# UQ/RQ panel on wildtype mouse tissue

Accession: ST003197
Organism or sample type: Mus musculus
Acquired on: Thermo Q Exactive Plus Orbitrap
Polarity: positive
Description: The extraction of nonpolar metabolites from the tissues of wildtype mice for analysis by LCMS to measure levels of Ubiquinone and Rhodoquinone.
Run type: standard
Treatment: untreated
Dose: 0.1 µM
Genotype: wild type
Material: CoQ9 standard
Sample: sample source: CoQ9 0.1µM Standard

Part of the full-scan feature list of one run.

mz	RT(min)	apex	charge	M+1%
616.6	9.70	2.1e4	1	32
758.6	9.70	1.9e4	-	-
644.6	9.70	1.4e4	-	-
613.4	9.70	1.2e4	-	-
650.4	9.70	1.8e4	-	-
628.5	9.70	1.6e4	-	-
651.4	9.70	1.3e4	-	-
890.8	9.70	1.1e4	-	-
660.5	9.70	9.0e3	-	-
686.5	9.70	2.1e4	-	-
652.4	9.70	1.9e4	1	51
606.7	9.70	1.5e4	-	-
608.5	9.70	1.4e4	-	-
607.8	9.70	1.3e4	-	-
676.4	9.70	1.2e4	-	-
685.4	9.71	3.9e4	1	25
910.7	9.71	3.0e4	-	-
834.6	9.71	2.2e4	-	-
601.5	9.71	2.0e4	1	50
772.6	9.71	1.3e4	-	-
900.8	9.71	1.2e4	-	-
616.6	9.71	1.1e4	-	-
614.8	9.71	9.8e3	-	-
919.7	9.71	3.4e4	-	-
759.6	9.71	2.3e4	-	-
800.6	9.71	2.2e4	-	-
677.7	9.71	1.6e4	-	-
888.8	9.71	1.4e4	-	-
716.6	9.71	1.3e4	-	-
845.6	9.71	1.1e4	-	-
662.7	9.71	9.9e3	-	-
683.5	9.71	8.5e3	-	-
761.6	9.71	3.5e4	-	-
897.7	9.71	3.2e4	-	-
606.8	9.71	2.4e4	-	-
692.9	9.71	1.4e4	-	-
820.6	9.71	1.4e4	-	-
707.7	9.71	1.3e4	-	-
615.7	9.71	1.2e4	-	-
671.7	9.71	1.2e4	-	-
918.7	9.71	1.1e4	-	-
652.6	9.71	1.1e4	-	-
682.7	9.71	1.1e4	-	-
642.7	9.71	1.0e4	-	-
653.5	9.71	9.1e3	-	-
602.5	9.71	9.0e3	-	-
624.4	9.71	9.0e3	-	-
637.7	9.71	8.3e3	-	-
647.6	9.71	2.0e4	-	-
613.7	9.71	1.9e4	-	-
659.7	9.71	1.8e4	1	45
808.6	9.71	1.7e4	-	-
818.6	9.71	1.5e4	-	-
824.6	9.71	1.4e4	-	-
716.7	9.71	1.2e4	-	-
859.6	9.71	1.1e4	-	-
646.7	9.71	1.0e4	-	-
770.6	9.71	1.0e4	-	-
648.7	9.72	3.3e4	1	63
811.6	9.72	3.1e4	-	-
676.6	9.72	2.1e4	-	-
678.7	9.72	2.1e4	1	70
634.8	9.72	1.9e4	-	-
661.7	9.72	1.9e4	-	-
635.8	9.72	1.8e4	-	-
933.7	9.72	1.8e4	-	-
611.7	9.72	1.8e4	-	-
835.6	9.72	1.8e4	-	-
686.4	9.72	1.8e4	-	-
792.6	9.72	1.7e4	-	-
726.7	9.72	1.6e4	-	-
797.6	9.72	1.6e4	-	-
822.6	9.72	1.5e4	-	-
621.4	9.72	1.5e4	-	-
807.6	9.72	1.5e4	-	-
794.6	9.72	1.4e4	-	-
710.7	9.72	1.3e4	-	-
854.6	9.72	1.3e4	-	-
708.7	9.72	1.2e4	-	-
654.7	9.72	1.1e4	-	-
628.7	9.72	1.1e4	-	-
817.6	9.72	1.1e4	-	-
778.7	9.72	1.1e4	-	-
954.6	9.72	1.0e4	-	-
666.8	9.72	9.8e3	-	-
644.7	9.72	9.6e3	-	-
713.6	9.72	9.6e3	-	-
722.7	9.72	8.9e3	-	-
721.6	9.72	8.2e3	-	-
790.6	9.72	2.9e4	1	55
838.6	9.72	2.9e4	-	-
623.7	9.72	2.8e4	-	-
658.7	9.72	2.4e4	-	-
840.7	9.72	2.3e4	-	-
689.7	9.72	2.3e4	-	-
624.7	9.72	2.2e4	-	-
658.0	9.72	2.2e4	1	35
614.6	9.72	2.1e4	-	-
657.7	9.72	2.0e4	1	37
603.8	9.72	1.9e4	-	-
